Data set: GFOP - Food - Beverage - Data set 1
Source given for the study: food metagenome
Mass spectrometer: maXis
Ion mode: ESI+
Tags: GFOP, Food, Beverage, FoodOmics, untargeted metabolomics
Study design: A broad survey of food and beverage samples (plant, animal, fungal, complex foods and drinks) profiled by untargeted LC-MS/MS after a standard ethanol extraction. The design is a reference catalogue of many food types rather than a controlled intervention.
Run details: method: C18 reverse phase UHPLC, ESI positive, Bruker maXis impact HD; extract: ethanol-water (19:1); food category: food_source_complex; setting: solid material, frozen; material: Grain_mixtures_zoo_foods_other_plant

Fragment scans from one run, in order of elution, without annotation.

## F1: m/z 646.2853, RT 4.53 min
253.1951 100
254.2007 18
261.0289 18
279.0393 65
321.0490 44
335.0651 21
397.3083 25
425.0979 38
571.1518 44
646.2883 32

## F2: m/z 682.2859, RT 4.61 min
147.0438 7
177.0542 5
179.0701 14
207.0654 32
208.0689 5
221.0808 100
222.0851 16
623.2118 14
624.2151 7
682.2867 17

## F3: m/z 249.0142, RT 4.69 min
148.0211 36
150.0178 5
176.0162 100
177.0201 11
178.0089 3

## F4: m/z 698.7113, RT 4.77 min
106.0291 11
124.0384 13
146.0601 100
147.0640 8
174.0556 47
192.0686 17
250.0702 12
268.0819 53
269.0844 11
300.0900 9

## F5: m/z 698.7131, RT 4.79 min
106.0292 13
124.0387 10
146.0601 100
147.0632 11
174.0553 49
175.0578 7
192.0652 20
250.0714 11
268.0826 44
603.1870 8

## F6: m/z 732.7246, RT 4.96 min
109.0295 8
127.0380 8
146.0598 100
147.0629 7
174.0539 51
175.0599 7
192.0652 27
268.0840 17
300.0833 8
318.0969 11

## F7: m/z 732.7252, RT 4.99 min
146.0602 100
147.0651 6
174.0549 54
192.0658 26
268.0816 15
300.0851 8
318.0981 6
336.1038 7
567.1478 5
585.1641 8

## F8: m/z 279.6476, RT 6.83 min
104.1063 39
112.9905 22
124.9996 38
131.0013 28
154.9430 21
180.9557 20
184.0730 100
198.9689 32
216.9811 35
228.9784 25

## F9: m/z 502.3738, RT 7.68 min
121.0640 77
133.0851 81
147.0822 52
165.0914 83
209.1143 45
247.2076 100
248.2131 43
291.2317 54
359.2039 47
485.3363 25

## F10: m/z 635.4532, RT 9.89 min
145.0291 15
175.1094 3
177.0552 100
178.0575 15
534.5218 2
617.4384 3

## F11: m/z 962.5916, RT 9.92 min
263.2389 1
335.2603 1
336.2632 1
337.2755 2
338.2781 1
681.3517 5
682.3527 2
683.3619 5
684.3667 2
962.5886 100

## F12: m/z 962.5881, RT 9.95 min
245.2252 3
263.2379 12
264.2411 4
307.2638 8
337.2680 7
407.2809 4
681.3444 9
683.3568 6
684.3708 4
962.5880 100
